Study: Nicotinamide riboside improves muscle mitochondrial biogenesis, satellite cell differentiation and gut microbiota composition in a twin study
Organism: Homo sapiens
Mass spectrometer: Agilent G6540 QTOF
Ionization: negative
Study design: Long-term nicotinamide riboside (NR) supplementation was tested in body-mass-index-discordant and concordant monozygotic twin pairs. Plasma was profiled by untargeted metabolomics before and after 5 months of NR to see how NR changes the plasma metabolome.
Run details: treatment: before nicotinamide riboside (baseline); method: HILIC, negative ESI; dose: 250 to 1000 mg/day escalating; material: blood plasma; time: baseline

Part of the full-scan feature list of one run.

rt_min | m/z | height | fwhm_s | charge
11.01 | 634.995 | 8.9e2 | 11 | -
11.01 | 815.010 | 8.4e2 | 5 | -
11.01 | 247.002 | 8.2e2 | 9 | -
11.02 | 338.991 | 1.1e3 | 11 | -
11.02 | 517.004 | 1.1e3 | 7 | -
11.02 | 648.996 | 9.8e2 | 13 | -
11.02 | 274.994 | 9.3e2 | 5 | -
11.02 | 827.003 | 8.5e2 | 18 | -
11.03 | 400.993 | 1.2e3 | 12 | -
11.03 | 468.994 | 1.2e3 | 14 | -
11.03 | 298.995 | 1.1e3 | 31 | -
11.03 | 306.997 | 1.1e3 | 20 | -
11.03 | 779.004 | 1.1e3 | 34 | -
11.03 | 697.010 | 9.8e2 | 5 | -
11.03 | 420.999 | 9.6e2 | 4 | -
11.03 | 597.008 | 9.4e2 | 9 | -
11.03 | 353.001 | 9.4e2 | 5 | -
11.03 | 321.000 | 9.1e2 | 11 | -
11.03 | 316.993 | 8.6e2 | 6 | -
11.03 | 328.989 | 7.8e2 | 6 | -
11.04 | 654.999 | 1.2e3 | 20 | -
11.04 | 366.985 | 1.1e3 | 8 | -
11.04 | 729.004 | 1.1e3 | 38 | -
11.04 | 695.000 | 1.0e3 | 19 | -
11.04 | 604.997 | 1.0e3 | 7 | -
11.04 | 582.995 | 1.0e3 | 13 | -
11.04 | 384.994 | 9.5e2 | 20 | -
11.04 | 797.003 | 9.4e2 | 48 | -
11.04 | 739.001 | 9.4e2 | 22 | -
11.04 | 574.997 | 8.8e2 | 24 | -
11.04 | 212.996 | 8.0e2 | 10 | -
11.05 | 596.999 | 1.1e3 | 35 | -
11.05 | 434.993 | 1.1e3 | 18 | -
11.05 | 543.000 | 1.0e3 | 12 | -
11.05 | 606.993 | 9.7e2 | 6 | -
11.05 | 508.993 | 9.4e2 | 19 | -
11.05 | 234.984 | 8.6e2 | 7 | -
11.06 | 763.002 | 1.2e3 | 14 | -
11.06 | 336.995 | 1.1e3 | 9 | -
11.06 | 511.000 | 1.1e3 | 7 | -
11.06 | 342.983 | 1.0e3 | 5 | -
11.06 | 531.003 | 9.6e2 | 12 | -
11.06 | 334.985 | 9.4e2 | 4 | -
11.06 | 588.997 | 9.3e2 | 24 | -
11.06 | 587.000 | 9.2e2 | 15 | -
11.06 | 911.000 | 8.8e2 | 20 | -
11.06 | 284.995 | 8.6e2 | 9 | -
11.07 | 685.007 | 1.2e3 | 9 | -
11.07 | 681.002 | 1.1e3 | 14 | -
11.07 | 602.996 | 1.1e3 | 31 | -
11.07 | 699.002 | 9.5e2 | 33 | -
11.07 | 659.002 | 9.1e2 | 11 | -
11.07 | 787.000 | 9.0e2 | 10 | -
11.07 | 507.000 | 8.6e2 | 4 | -
11.07 | 312.990 | 8.0e2 | 13 | -
11.08 | 352.991 | 1.2e3 | 17 | -
11.08 | 524.998 | 1.2e3 | 9 | -
11.08 | 370.999 | 1.1e3 | 6 | -
11.08 | 418.990 | 1.1e3 | 14 | -
11.08 | 452.997 | 1.1e3 | 24 | -
11.08 | 482.999 | 1.1e3 | 8 | -
11.08 | 665.002 | 1.1e3 | 27 | -
11.08 | 580.999 | 1.0e3 | 18 | -
11.08 | 342.991 | 9.7e2 | 18 | -
11.08 | 818.999 | 9.4e2 | 8 | -
11.08 | 795.000 | 9.4e2 | 19 | -
11.08 | 683.011 | 9.3e2 | 4 | -
11.08 | 741.004 | 9.2e2 | 42 | -
11.08 | 691.005 | 9.0e2 | 7 | -
11.08 | 1059.013 | 7.8e2 | 34 | -
11.09 | 448.994 | 1.2e3 | 20 | -
11.09 | 474.998 | 1.2e3 | 6 | -
11.09 | 438.997 | 1.1e3 | 22 | -
11.09 | 561.000 | 1.0e3 | 16 | -
11.09 | 288.995 | 8.5e2 | 7 | -
11.10 | 416.997 | 1.2e3 | 31 | -
11.10 | 426.990 | 1.2e3 | 25 | -
11.10 | 651.005 | 1.1e3 | 10 | -
11.10 | 907.009 | 1.0e3 | 11 | -
11.10 | 380.999 | 9.8e2 | 8 | -
11.10 | 643.000 | 9.7e2 | 10 | -
11.10 | 839.004 | 9.4e2 | 18 | -
11.10 | 789.006 | 9.2e2 | 39 | -
11.10 | 769.002 | 9.0e2 | 17 | -
11.10 | 715.005 | 8.3e2 | 12 | -
11.10 | 1035.005 | 7.7e2 | 18 | -
11.11 | 675.003 | 1.2e3 | 25 | -
11.11 | 316.988 | 1.0e3 | 9 | -
11.11 | 757.005 | 1.0e3 | 23 | -
11.11 | 703.001 | 9.7e2 | 24 | 1
11.11 | 648.999 | 9.1e2 | 12 | -
11.11 | 222.999 | 9.0e2 | 13 | -
11.11 | 739.006 | 8.6e2 | 4 | -
11.11 | 242.989 | 8.5e2 | 26 | -
11.11 | 777.004 | 8.4e2 | 26 | -
11.11 | 871.006 | 8.3e2 | 24 | -
11.11 | 943.009 | 7.8e2 | 9 | -
11.12 | 438.996 | 1.2e3 | 13 | -
11.12 | 723.001 | 1.1e3 | 20 | -
11.12 | 236.981 | 8.3e2 | 13 | -
11.13 | 487.002 | 1.2e3 | 11 | -
11.13 | 544.999 | 1.0e3 | 21 | -
11.13 | 354.996 | 9.4e2 | 13 | -
11.13 | 785.005 | 9.2e2 | 64 | -
11.13 | 696.999 | 8.9e2 | 22 | -
11.13 | 843.011 | 8.6e2 | 9 | -
11.13 | 917.007 | 7.8e2 | 34 | -
11.14 | 456.996 | 1.2e3 | 18 | -
11.14 | 683.002 | 1.1e3 | 13 | -
11.14 | 921.006 | 8.2e2 | 24 | -
11.14 | 304.989 | 8.1e2 | 6 | -
11.15 | 352.997 | 1.1e3 | 5 | -
11.15 | 338.999 | 1.0e3 | 5 | -
11.15 | 476.994 | 1.0e3 | 12 | -
11.15 | 286.987 | 7.9e2 | 17 | -
11.15 | 925.003 | 7.9e2 | 18 | -
11.16 | 360.991 | 1.2e3 | 29 | -
11.16 | 494.994 | 1.1e3 | 13 | -
11.16 | 336.996 | 1.1e3 | 6 | -
11.16 | 636.999 | 1.0e3 | 26 | -
11.16 | 380.994 | 1.0e3 | 6 | -
11.16 | 857.007 | 9.8e2 | 61 | -
11.16 | 879.007 | 9.8e2 | 41 | -
11.16 | 717.000 | 9.7e2 | 20 | -
11.16 | 224.995 | 8.6e2 | 15 | -
11.16 | 291.000 | 8.5e2 | 4 | -
11.16 | 941.022 | 8.4e2 | 4 | -
11.16 | 688.995 | 7.9e2 | 4 | -
11.16 | 829.001 | 7.8e2 | 20 | -
11.17 | 620.998 | 1.1e3 | 8 | -
11.17 | 444.995 | 1.0e3 | 2 | -
11.17 | 823.000 | 9.8e2 | 26 | -
11.17 | 733.006 | 9.4e2 | 17 | -
11.17 | 855.009 | 8.9e2 | 31 | -
11.17 | 746.999 | 8.6e2 | 26 | -
11.17 | 771.001 | 8.3e2 | 17 | -
11.17 | 1051.016 | 7.9e2 | 9 | -
11.17 | 192.991 | 7.9e2 | 51 | -
11.17 | 833.004 | 7.8e2 | 12 | -
11.18 | 537.001 | 1.2e3 | 18 | -
11.18 | 468.991 | 1.1e3 | 10 | -
11.18 | 280.989 | 1.1e3 | 10 | -
11.18 | 783.004 | 1.0e3 | 48 | -
11.18 | 865.008 | 1.0e3 | 31 | -
11.18 | 551.002 | 1.0e3 | 7 | -
11.18 | 274.992 | 8.9e2 | 9 | -
11.18 | 821.000 | 8.4e2 | 8 | -
11.18 | 923.007 | 8.2e2 | 11 | -
11.18 | 901.009 | 8.0e2 | 18 | -
11.19 | 240.991 | 1.1e3 | 31 | -
11.19 | 348.996 | 1.1e3 | 11 | -
11.19 | 761.004 | 9.7e2 | 37 | -
11.19 | 384.989 | 9.5e2 | 5 | -
11.19 | 700.999 | 8.9e2 | 13 | -
11.19 | 837.006 | 8.7e2 | 10 | -
11.19 | 877.013 | 8.2e2 | 10 | -
11.19 | 861.009 | 8.2e2 | 20 | -
11.20 | 302.991 | 1.1e3 | 35 | -
11.20 | 709.003 | 1.1e3 | 21 | -
11.20 | 666.999 | 1.1e3 | 31 | -
11.20 | 681.004 | 1.0e3 | 18 | -
11.20 | 819.006 | 7.9e2 | 2 | -
11.21 | 893.007 | 1.0e3 | 17 | -
11.21 | 254.990 | 8.8e2 | 21 | -
11.22 | 470.990 | 1.2e3 | 4 | -
11.22 | 689.001 | 1.2e3 | 24 | -
11.22 | 446.994 | 1.2e3 | 28 | -
11.22 | 278.989 | 1.1e3 | 9 | -
11.22 | 506.994 | 1.1e3 | 18 | -
11.22 | 780.999 | 9.5e2 | 8 | -
11.22 | 915.001 | 7.8e2 | 32 | -
11.23 | 629.002 | 1.2e3 | 39 | -
11.23 | 632.994 | 1.1e3 | 18 | -
11.23 | 553.000 | 1.1e3 | 10 | -
11.23 | 679.000 | 1.0e3 | 51 | -
11.23 | 588.996 | 9.8e2 | 6 | -
11.23 | 793.009 | 9.4e2 | 24 | -
11.24 | 638.999 | 1.1e3 | 26 | -
11.24 | 330.999 | 1.1e3 | 6 | -
11.24 | 815.005 | 1.0e3 | 24 | -
11.24 | 791.006 | 9.1e2 | 48 | -
11.24 | 903.004 | 8.3e2 | 15 | -
11.25 | 570.998 | 1.2e3 | 68 | -
11.25 | 684.995 | 1.1e3 | 9 | -
11.25 | 402.994 | 1.1e3 | 35 | -
11.25 | 807.010 | 1.1e3 | 9 | -
11.25 | 739.004 | 1.1e3 | 8 | -
11.25 | 423.000 | 1.0e3 | 3 | -
11.25 | 330.994 | 1.0e3 | 24 | -
11.25 | 869.005 | 9.7e2 | 15 | -
11.25 | 911.011 | 9.0e2 | 35 | -
11.25 | 863.006 | 8.7e2 | 42 | -
11.25 | 933.010 | 8.1e2 | 13 | -
11.25 | 206.990 | 8.0e2 | 7 | -
11.25 | 885.002 | 7.6e2 | 9 | -
11.26 | 727.004 | 1.2e3 | 50 | -
11.26 | 448.995 | 1.2e3 | 12 | -
11.26 | 492.998 | 1.1e3 | 12 | -
11.26 | 250.994 | 1.1e3 | 14 | -
11.26 | 236.980 | 1.1e3 | 6 | -
11.26 | 496.997 | 1.1e3 | 20 | -
11.26 | 256.987 | 1.0e3 | 28 | -
11.26 | 775.004 | 1.0e3 | 36 | -
11.26 | 576.994 | 9.2e2 | 15 | -
11.26 | 642.995 | 9.0e2 | 7 | -
11.27 | 603.002 | 1.2e3 | 12 | -
11.27 | 334.991 | 1.1e3 | 13 | -
11.27 | 373.000 | 1.0e3 | 4 | -
11.27 | 360.995 | 1.0e3 | 15 | -
11.27 | 817.010 | 9.3e2 | 15 | -
11.27 | 833.011 | 8.8e2 | 12 | -
11.27 | 223.002 | 7.7e2 | 4 | -
11.27 | 380.989 | 7.7e2 | 9 | -
11.28 | 705.001 | 1.2e3 | 26 | -
11.28 | 744.992 | 8.8e2 | 4 | -
11.28 | 849.005 | 8.7e2 | 35 | -
11.28 | 246.982 | 8.2e2 | 15 | -
11.29 | 601.000 | 1.2e3 | 13 | -
11.29 | 362.994 | 1.2e3 | 23 | -
11.29 | 805.004 | 1.1e3 | 37 | -
11.29 | 536.993 | 1.0e3 | 7 | -
11.29 | 280.985 | 1.0e3 | 20 | -
11.29 | 630.996 | 9.9e2 | 13 | -
11.29 | 1071.015 | 9.1e2 | 6 | -
11.29 | 460.991 | 8.7e2 | 7 | -
11.29 | 872.999 | 8.1e2 | 7 | -
11.29 | 907.006 | 7.7e2 | 43 | -
11.30 | 671.002 | 1.2e3 | 51 | -
11.30 | 414.994 | 1.1e3 | 8 | -
11.30 | 552.995 | 1.1e3 | 15 | -
11.30 | 288.993 | 1.1e3 | 7 | -
11.30 | 312.991 | 8.6e2 | 5 | -
11.30 | 716.994 | 8.4e2 | 5 | -
11.30 | 266.990 | 7.7e2 | 13 | -
11.30 | 871.010 | 7.7e2 | 11 | -
11.31 | 259.000 | 1.2e3 | 23 | -
11.31 | 725.003 | 1.2e3 | 29 | -
11.31 | 661.001 | 1.1e3 | 35 | -
11.31 | 701.007 | 1.1e3 | 10 | -
11.31 | 625.001 | 1.0e3 | 33 | -
11.31 | 476.998 | 9.3e2 | 4 | -
11.31 | 778.997 | 8.7e2 | 7 | -
11.31 | 993.013 | 7.7e2 | 30 | -
11.32 | 580.996 | 1.2e3 | 17 | -
11.32 | 542.999 | 1.1e3 | 19 | -
11.32 | 364.996 | 9.9e2 | 13 | -
11.32 | 977.015 | 8.0e2 | 25 | -
11.32 | 917.013 | 7.6e2 | 24 | -
11.33 | 619.000 | 1.1e3 | 31 | -
11.33 | 262.994 | 1.1e3 | 34 | -
11.33 | 486.998 | 1.1e3 | 11 | -
11.33 | 896.994 | 7.9e2 | 9 | -
11.33 | 901.013 | 7.7e2 | 4 | -
11.33 | 853.015 | 7.7e2 | 3 | -
11.34 | 602.999 | 1.1e3 | 25 | -
11.34 | 765.001 | 1.1e3 | 40 | -
11.34 | 422.995 | 1.1e3 | 6 | -
11.34 | 816.993 | 8.3e2 | 6 | -
11.35 | 476.991 | 1.1e3 | 7 | -
11.35 | 735.002 | 1.1e3 | 32 | -
11.35 | 380.995 | 1.1e3 | 22 | -
11.35 | 777.003 | 1.0e3 | 14 | -
11.35 | 362.997 | 9.8e2 | 5 | -
11.35 | 883.008 | 8.5e2 | 42 | -
11.35 | 847.005 | 8.0e2 | 37 | -
11.36 | 342.991 | 1.2e3 | 7 | -
11.36 | 586.999 | 1.1e3 | 45 | -
11.36 | 663.000 | 1.1e3 | 31 | -
11.36 | 755.003 | 1.0e3 | 20 | -
11.36 | 723.007 | 1.0e3 | 7 | -
11.36 | 449.001 | 9.8e2 | 5 | -
11.36 | 759.005 | 9.4e2 | 20 | -
11.36 | 881.003 | 7.9e2 | 25 | -
11.37 | 534.995 | 1.1e3 | 13 | -
11.37 | 737.004 | 9.4e2 | 22 | -
11.37 | 224.995 | 8.6e2 | 3 | -
11.37 | 278.993 | 8.0e2 | 9 | -
11.37 | 258.995 | 7.8e2 | 5 | -
11.38 | 446.998 | 1.2e3 | 13 | -
11.38 | 413.000 | 1.1e3 | 8 | -
11.38 | 388.996 | 1.1e3 | 13 | -
11.38 | 651.001 | 1.1e3 | 24 | -
11.38 | 895.006 | 1.1e3 | 12 | -
11.38 | 352.997 | 8.7e2 | 4 | -
11.38 | 238.996 | 8.2e2 | 9 | -
11.39 | 366.995 | 1.2e3 | 28 | -
11.39 | 715.003 | 1.0e3 | 48 | -
11.39 | 228.993 | 9.8e2 | 3 | -
11.39 | 868.994 | 8.7e2 | 11 | -
11.39 | 252.988 | 8.4e2 | 10 | -
11.40 | 290.989 | 8.7e2 | 10 | -
11.40 | 837.006 | 8.5e2 | 27 | -
11.40 | 328.987 | 8.4e2 | 12 | -
11.41 | 615.004 | 1.0e3 | 4 | -
11.41 | 781.005 | 9.5e2 | 32 | -
11.41 | 835.008 | 9.3e2 | 36 | -
11.41 | 799.003 | 9.3e2 | 9 | -
11.41 | 747.005 | 9.3e2 | 21 | -
11.41 | 119.036 | 9.0e2 | 15 | -
11.41 | 761.002 | 7.9e2 | 8 | -
11.42 | 518.996 | 1.2e3 | 26 | -
11.42 | 610.995 | 1.2e3 | 21 | -
11.42 | 695.005 | 1.1e3 | 16 | -
11.42 | 845.012 | 1.1e3 | 19 | -
11.42 | 873.008 | 9.1e2 | 75 | -
11.42 | 825.007 | 8.8e2 | 46 | -
11.42 | 841.006 | 8.8e2 | 34 | -
11.43 | 574.998 | 1.1e3 | 26 | -
11.43 | 342.994 | 1.1e3 | 8 | -
11.43 | 665.000 | 1.1e3 | 25 | -
11.43 | 667.002 | 1.1e3 | 12 | -
11.43 | 779.004 | 1.1e3 | 2 | -
11.43 | 717.003 | 9.8e2 | 8 | -
11.43 | 560.994 | 9.8e2 | 8 | -
11.43 | 424.994 | 9.7e2 | 7 | -
11.43 | 280.995 | 9.0e2 | 9 | -
11.43 | 291.004 | 8.7e2 | 4 | -
11.44 | 524.996 | 1.1e3 | 23 | -
11.44 | 697.002 | 1.1e3 | 44 | -
11.44 | 759.005 | 9.5e2 | 21 | -
11.44 | 839.005 | 9.2e2 | 20 | -
11.44 | 865.000 | 8.9e2 | 3 | -
11.44 | 362.990 | 8.8e2 | 4 | -
11.45 | 420.995 | 1.2e3 | 15 | -
11.45 | 378.991 | 1.2e3 | 6 | -
11.45 | 494.997 | 1.2e3 | 37 | -
11.45 | 360.992 | 1.1e3 | 11 | -
11.45 | 674.993 | 9.7e2 | 8 | -
11.45 | 889.007 | 8.3e2 | 42 | -
11.45 | 1035.001 | 7.6e2 | 9 | -
11.46 | 460.996 | 1.2e3 | 28 | -
11.46 | 456.992 | 1.2e3 | 6 | -
11.46 | 448.996 | 1.1e3 | 12 | -
11.46 | 731.002 | 1.0e3 | 31 | -
11.46 | 632.994 | 1.0e3 | 7 | -
11.46 | 519.001 | 8.9e2 | 4 | -
11.46 | 813.002 | 8.4e2 | 18 | -
11.47 | 462.997 | 1.2e3 | 33 | -
11.47 | 691.001 | 1.1e3 | 34 | -
11.47 | 749.003 | 1.1e3 | 29 | -
11.47 | 624.995 | 9.9e2 | 6 | -
11.49 | 607.000 | 1.1e3 | 31 | -
11.49 | 550.990 | 1.1e3 | 6 | -
11.49 | 771.009 | 1.0e3 | 13 | -
11.49 | 701.005 | 9.9e2 | 26 | -
11.49 | 694.995 | 9.2e2 | 12 | -
11.51 | 693.004 | 1.0e3 | 39 | -
11.52 | 492.998 | 1.2e3 | 18 | -
11.52 | 478.997 | 1.2e3 | 31 | -
11.52 | 713.003 | 1.1e3 | 67 | -
11.52 | 601.000 | 1.0e3 | 13 | -
11.52 | 767.006 | 9.6e2 | 5 | -
11.52 | 254.992 | 7.9e2 | 5 | -
11.52 | 328.994 | 7.8e2 | 9 | -
11.53 | 322.997 | 1.2e3 | 18 | -
11.53 | 468.995 | 1.2e3 | 17 | -
11.53 | 283.000 | 1.1e3 | 18 | -
11.53 | 626.999 | 1.0e3 | 38 | -
11.53 | 352.995 | 8.3e2 | 6 | -
11.53 | 182.990 | 8.3e2 | 9 | -
11.54 | 422.997 | 1.2e3 | 4 | -
11.54 | 476.998 | 1.1e3 | 11 | -
11.54 | 677.003 | 1.1e3 | 46 | -
11.54 | 518.991 | 1.1e3 | 5 | -
11.54 | 597.002 | 1.1e3 | 32 | -
11.54 | 312.991 | 8.8e2 | 12 | -
11.54 | 864.999 | 8.5e2 | 6 | -
11.54 | 250.990 | 8.3e2 | 11 | -
11.54 | 853.004 | 8.2e2 | 34 | -
11.54 | 832.998 | 7.9e2 | 14 | -
11.54 | 949.008 | 7.8e2 | 6 | -
11.54 | 756.992 | 7.8e2 | 5 | -
11.55 | 421.001 | 1.0e3 | 4 | -
11.55 | 779.004 | 9.4e2 | 18 | -
11.55 | 298.993 | 9.1e2 | 5 | -
11.55 | 330.998 | 8.1e2 | 7 | -
11.55 | 921.010 | 8.0e2 | 7 | -
11.56 | 419.001 | 1.1e3 | 5 | -
11.56 | 410.995 | 1.1e3 | 16 | -
11.56 | 284.995 | 8.5e2 | 8 | -
11.57 | 763.003 | 9.7e2 | 57 | -
11.57 | 809.004 | 9.4e2 | 49 | -
11.57 | 1027.009 | 7.8e2 | 46 | -
11.57 | 682.997 | 7.7e2 | 6 | -
11.58 | 595.000 | 1.2e3 | 56 | -
11.58 | 250.994 | 1.2e3 | 39 | -
11.58 | 528.996 | 1.1e3 | 35 | -
11.58 | 382.994 | 1.1e3 | 7 | -
11.58 | 320.997 | 1.0e3 | 18 | -
11.58 | 773.004 | 1.0e3 | 47 | -
11.58 | 625.003 | 1.0e3 | 13 | -
11.58 | 717.002 | 1.0e3 | 4 | -
11.58 | 561.002 | 1.0e3 | 3 | -
11.58 | 430.986 | 9.8e2 | 7 | -
11.58 | 722.996 | 9.7e2 | 14 | -
11.58 | 760.995 | 9.4e2 | 5 | -
11.58 | 496.999 | 8.9e2 | 6 | -
11.58 | 849.005 | 7.7e2 | 22 | -
11.59 | 400.999 | 1.2e3 | 6 | -
11.59 | 640.999 | 1.2e3 | 40 | -
